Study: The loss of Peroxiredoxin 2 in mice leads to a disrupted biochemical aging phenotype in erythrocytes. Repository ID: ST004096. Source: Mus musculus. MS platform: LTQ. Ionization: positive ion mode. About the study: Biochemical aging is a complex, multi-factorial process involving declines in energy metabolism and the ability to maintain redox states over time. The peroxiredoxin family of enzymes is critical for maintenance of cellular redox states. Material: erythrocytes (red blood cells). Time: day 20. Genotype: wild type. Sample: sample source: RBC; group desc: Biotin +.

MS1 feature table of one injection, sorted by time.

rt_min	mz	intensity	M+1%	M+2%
2.49	418.4	1.3e4	-	-
2.50	313.1	1.3e4	-	-
2.50	319.2	1.3e4	25	-
2.50	304.0	8.5e3	-	-
2.51	411.6	3.6e4	-	-
2.51	328.1	1.7e4	37	-
2.52	409.8	9.0e3	-	-
2.53	474.1	2.1e4	35	20
2.53	441.9	7.7e3	-	-
2.54	123.1	5.5e4	-	-
2.54	426.1	6.2e3	-	-
2.54	165.0	2.2e4	-	-
2.54	128.2	9.4e3	-	-
2.55	167.0	3.7e4	-	-
2.56	178.1	1.8e4	-	-
2.56	177.0	1.6e4	-	-
2.56	134.2	1.2e4	-	-
2.56	288.0	8.0e3	-	-
2.57	199.0	5.1e4	-	-
2.57	228.1	2.6e4	-	-
2.57	280.1	9.9e3	-	-
2.57	250.1	7.1e3	-	-
2.57	402.5	6.4e3	-	-
2.58	124.1	6.3e4	-	-
2.58	227.1	3.6e4	-	-
2.58	284.1	2.5e4	-	-
2.58	179.1	2.3e4	-	-
2.58	219.1	2.1e4	-	-
2.58	214.1	1.4e4	-	-
2.58	220.1	1.3e4	-	-
2.58	144.2	9.0e3	-	-
2.58	270.1	7.2e3	-	-
2.58	249.2	6.7e3	-	-
2.58	329.9	1.7e4	-	-
2.59	261.2	5.5e4	18	-
2.59	285.1	1.3e4	-	-
2.59	410.2	9.2e3	-	-
2.60	192.1	4.4e4	-	-
2.60	190.1	2.8e4	-	-
2.60	360.0	2.6e4	24	-
2.60	299.9	2.1e4	-	-
2.60	229.1	1.9e4	-	-
2.60	221.1	1.5e4	-	-
2.60	358.1	1.5e4	-	-
2.60	585.9	1.0e4	-	-
2.60	265.1	8.8e3	-	-
2.60	374.8	3.0e4	21	-
2.60	336.2	7.7e3	-	-
2.60	373.4	7.5e3	-	-
2.61	316.0	3.0e4	34	-
2.61	353.0	1.3e4	-	-
2.61	597.1	7.7e3	-	-
2.61	439.2	7.4e3	-	-
2.61	617.5	6.3e3	-	-
2.62	390.2	6.3e4	-	-
2.62	453.3	3.2e4	40	-
2.62	318.9	3.0e4	22	-
2.62	431.1	2.9e4	-	-
2.62	302.0	2.6e4	33	-
2.62	216.1	1.9e4	-	-
2.62	312.4	1.5e4	-	-
2.62	301.0	1.4e4	-	-
2.62	215.1	1.3e4	-	-
2.62	595.2	1.2e4	52	-
2.62	617.9	9.3e3	-	-
2.62	414.1	8.8e3	-	-
2.62	438.6	8.4e3	-	-
2.62	275.2	6.3e3	-	-
2.62	245.0	5.1e4	-	-
2.62	591.1	4.6e4	35	8
2.62	575.0	3.7e4	25	15
2.62	367.0	3.5e4	-	-
2.62	244.0	3.3e4	-	-
2.62	574.2	2.8e4	-	-
2.62	456.1	2.7e4	-	-
2.62	573.3	2.4e4	-	-
2.62	609.0	2.4e4	50	-
2.62	433.0	2.1e4	28	29
2.62	611.0	2.0e4	31	-
2.62	614.8	1.9e4	49	24
2.62	600.8	1.8e4	-	-
2.62	623.9	1.6e4	25	-
2.62	413.0	1.4e4	-	-
2.62	451.2	1.2e4	-	-
2.62	453.8	1.2e4	-	-
2.62	400.5	1.1e4	-	-
2.62	421.2	1.0e4	-	-
2.62	435.4	9.7e3	-	-
2.62	425.1	9.2e3	-	-
2.62	436.1	9.2e3	-	-
2.62	306.2	7.7e3	-	-
2.62	293.1	7.1e3	-	-
2.62	603.9	6.6e3	-	-
2.62	429.1	6.5e3	-	-
2.63	223.1	4.3e4	-	-
2.63	407.0	3.0e4	23	-
2.63	452.6	2.2e4	-	-
2.63	422.2	2.2e4	-	-
2.63	230.1	1.6e4	-	-
2.63	423.0	1.4e4	42	-
